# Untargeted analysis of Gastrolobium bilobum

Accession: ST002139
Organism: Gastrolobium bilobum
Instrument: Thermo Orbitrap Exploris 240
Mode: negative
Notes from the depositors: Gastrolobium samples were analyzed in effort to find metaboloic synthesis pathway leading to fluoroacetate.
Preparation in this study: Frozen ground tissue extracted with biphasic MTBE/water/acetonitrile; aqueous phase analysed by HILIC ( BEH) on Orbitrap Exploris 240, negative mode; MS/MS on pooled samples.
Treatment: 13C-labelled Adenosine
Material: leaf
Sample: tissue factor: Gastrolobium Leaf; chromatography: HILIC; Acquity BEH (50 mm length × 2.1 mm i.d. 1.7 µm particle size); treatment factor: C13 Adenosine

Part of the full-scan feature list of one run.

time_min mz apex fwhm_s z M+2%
1.64 255.9268 9.2e4 1 - -
1.64 98.9719 8.9e4 3 - -
1.64 238.8583 6.6e4 3 - -
1.64 190.8425 6.0e4 6 - -
1.64 301.8630 6.2e5 1 - -
1.64 265.8861 2.2e5 1 - -
1.64 102.9568 1.2e5 3 - -
1.64 93.0206 1.2e5 3 - -
1.64 162.8303 1.0e5 1 - -
1.64 303.8599 9.3e4 1 - -
1.64 168.8755 5.7e4 2 - -
1.64 269.8445 1.5e5 1 - -
1.64 220.8456 8.6e4 1 - -
1.65 182.8714 5.4e5 2 - -
1.65 217.8657 4.9e5 1 - -
1.65 184.8684 3.5e5 2 - -
1.65 442.6577 3.3e5 1 - -
1.65 125.8733 2.4e5 1 - -
1.65 203.8444 5.8e5 1 - -
1.65 163.8469 5.8e5 1 - -
1.65 161.8498 5.1e5 1 - -
1.65 183.8345 4.9e5 1 - -
1.65 411.6529 4.7e5 1 - -
1.65 413.6499 4.5e5 1 - -
1.65 211.8309 2.9e5 1 - -
1.65 127.8703 1.7e5 1 - -
1.65 165.8946 1.1e5 1 - -
1.65 221.9029 5.6e5 2 - -
1.65 94.9251 5.2e5 2 - -
1.65 116.9286 3.7e5 6 - -
1.65 70.9461 3.2e5 1 - -
1.65 218.9654 2.9e5 1 - -
1.66 178.8337 3.4e5 1 - -
1.66 142.9729 3.1e5 1 - -
1.66 222.8507 2.6e5 1 - -
1.66 72.9432 1.9e5 1 - -
1.66 283.8171 6.3e5 1 - -
1.66 220.8535 4.6e5 1 - -
1.66 151.8742 4.5e5 1 - -
1.66 177.8369 3.3e5 1 - -
1.66 177.8449 1.8e5 2 - -
1.66 170.8481 3.8e5 1 - -
1.66 184.8772 3.1e5 1 - -
1.66 262.8128 2.5e5 1 - -
1.66 120.0316 2.2e5 2 - -
1.67 227.0595 5.8e5 1 - -
1.67 223.8395 3.7e5 1 - -
1.67 254.8263 3.4e5 1 - -
1.67 227.0548 5.9e5 2 - -
1.67 199.8206 4.1e5 1 - -
1.67 220.8459 2.7e5 1 - -
1.67 202.8025 5.8e5 2 - -
1.67 110.8990 5.8e5 1 - -
1.67 116.9285 2.9e5 1 - -
1.68 93.0079 5.7e5 8 - -
1.69 287.0440 2.1e5 1 - -
1.69 68.0016 9.0e4 1 - -
1.69 634.7259 7.2e4 2 - -
1.69 229.1556 4.9e4 1 - -
1.69 371.0054 4.9e4 1 - -
1.69 464.8050 5.7e5 2 1 40
1.69 758.6698 6.5e4 1 - -
1.69 843.6300 5.8e4 1 - -
1.69 266.9501 5.4e4 2 - -
1.70 801.6497 7.6e4 1 1 -
1.70 759.6693 6.4e4 1 1 -
1.70 884.6114 6.0e4 1 - -
1.70 548.7664 3.9e5 2 - -
1.70 550.7649 1.5e5 2 - -
1.70 716.6887 6.8e4 2 1 77
1.70 93.0081 3.9e5 1 - -
1.70 248.0331 6.3e4 1 - -
1.70 632.7277 1.2e5 2 - -
1.71 479.1405 1.7e5 1 1 -
1.71 454.7764 8.3e4 1 - -
1.71 227.0539 5.1e4 5 - -
1.71 456.7740 4.9e4 1 - -
1.71 540.7350 4.9e4 1 - -
1.72 448.8311 1.6e5 1 - -
1.72 286.8535 1.3e5 1 - -
1.72 98.9067 1.1e5 1 - -
1.72 370.8147 1.0e5 1 - -
1.72 223.7982 8.8e4 1 - -
1.72 532.7922 8.3e4 1 - -
1.72 372.8122 5.7e4 1 - -
1.72 282.9064 4.9e4 4 - -
1.72 366.8679 4.9e4 3 - -
1.72 89.0244 4.5e5 15 - -
1.72 364.8698 2.3e5 1 - -
1.72 288.0837 1.7e5 1 - -
1.72 288.8510 5.7e4 1 - -
1.72 196.9470 1.4e5 5 - -
1.72 462.1650 1.4e5 1 1 -
1.72 242.0784 1.3e5 1 - -
1.72 442.8126 8.5e4 2 - -
1.72 438.8024 5.0e4 2 - -
1.72 195.0510 1.4e5 2 - -
1.72 149.0456 1.1e5 1 - -
1.72 354.8410 6.7e4 1 - -
1.73 446.1913 1.2e5 1 - -
1.73 356.8386 4.8e4 1 - -
1.73 280.9084 3.1e5 4 - -
1.73 182.0320 2.2e5 1 - -
1.73 156.0666 5.8e4 1 - -
1.73 358.8513 1.1e5 4 - -
1.73 315.8932 5.2e4 6 - -
1.73 100.9336 4.4e5 6 - -
1.73 204.0303 4.3e5 1 1 -
1.73 184.9929 5.6e4 7 - -
1.73 272.8767 5.1e4 3 - -
1.74 144.9235 4.4e5 6 - -
1.74 203.0224 2.1e5 1 - -
1.74 172.8679 8.4e4 3 - -
1.74 270.8796 7.9e4 4 - -
1.74 553.1560 5.7e4 1 - -
1.74 180.8996 1.8e5 7 - -
1.74 162.8391 1.1e5 3 - -
1.74 249.0953 1.0e5 1 - -
1.74 239.0664 9.6e4 1 - -
1.74 143.0463 5.7e4 1 - -
1.74 284.0751 4.8e4 1 - -
1.74 187.0193 4.7e4 2 - -
1.74 133.0506 2.8e5 1 - -
1.74 218.0306 1.6e5 2 - -
1.74 191.0197 1.2e5 7 - -
1.74 279.0835 1.2e5 1 - -
1.74 210.9834 6.2e4 10 - -
1.74 332.8487 5.5e4 4 - -
1.74 416.8101 5.0e4 4 - -
1.74 210.9691 5.0e4 1 - -
1.74 195.9058 4.9e4 6 - -
1.74 243.0623 5.8e5 1 1 -
1.74 269.0546 4.4e5 1 1 37
1.74 233.0779 3.3e5 1 1 -
1.74 296.0734 1.6e5 1 - -
1.74 185.0222 1.4e5 4 - -
1.74 226.9964 1.3e5 1 - -
1.74 276.0177 1.0e5 1 - -
1.74 187.0379 8.9e4 1 - -
1.74 182.8967 5.6e4 5 - -
1.74 406.8543 5.1e4 1 - -
1.74 347.0709 4.8e4 1 - -
1.74 233.9364 4.7e4 1 - -
1.75 89.0244 5.5e5 2 - -
1.75 160.8421 1.2e5 3 - -
1.75 421.1354 1.1e5 1 - -
1.75 145.9236 6.8e4 3 - -
1.75 197.0666 6.4e4 1 - -
1.75 411.1065 4.9e4 1 - -
1.75 142.0510 1.1e5 1 - -
1.75 213.8799 5.2e4 2 - -
1.75 116.9285 2.5e5 11 - -
1.75 68.9957 1.3e5 4 - -
1.75 338.8670 8.2e4 2 - -
1.75 194.9058 2.5e5 9 - -
1.75 342.8774 1.8e5 6 - -
1.75 254.9057 7.7e4 4 - -
1.75 101.9338 5.7e4 6 - -
1.75 400.8359 5.3e4 3 - -
1.76 170.8709 1.2e5 4 - -
1.76 192.9288 7.8e4 7 - -
1.76 322.8932 6.7e4 2 - -
1.76 89.0244 5.2e5 1 - -
1.76 66.0097 7.8e4 1 - -
1.76 136.9099 4.7e4 5 - -
1.76 371.0985 1.0e5 1 - -
1.76 432.8573 7.1e4 4 - -
1.76 274.8900 7.1e4 5 - -
1.76 102.9568 2.1e5 6 - -
1.76 185.0932 7.4e4 1 - -
1.76 234.7614 4.8e4 1 - -
1.77 296.9815 1.2e5 9 - -
1.77 245.9841 9.1e4 2 - -
1.77 174.9557 7.7e4 2 - -
1.77 341.0878 2.4e5 1 1 -
1.77 426.8387 1.2e5 4 - -
1.77 188.9331 7.6e4 10 - -
1.77 232.7639 6.1e4 2 - -
1.77 119.9470 4.7e4 5 - -
1.77 494.8261 4.7e4 2 - -
1.77 348.8959 2.0e5 4 - -
1.77 416.8833 1.0e5 5 - -
1.78 273.8912 7.4e4 5 - -
1.78 223.9086 8.7e4 8 - -
1.78 418.0596 6.3e4 1 - -
1.78 318.0611 5.5e4 1 - -
1.78 89.0244 5.8e5 1 1 -
1.78 282.0844 3.8e5 1 1 -
1.78 161.0456 2.4e5 1 - -
1.78 229.9372 1.7e5 1 - -
1.78 350.0720 1.5e5 1 - -
1.78 276.0176 1.4e5 1 - -
1.78 183.0158 1.1e5 1 - -
1.78 329.0878 8.8e4 1 - -
1.78 317.0210 8.2e4 1 - -
1.78 434.0334 7.8e4 1 - -
1.78 165.0226 7.8e4 1 - -
1.78 210.9691 7.7e4 2 - -
1.78 227.0595 6.7e4 2 - -
1.78 242.9998 6.7e4 8 - -
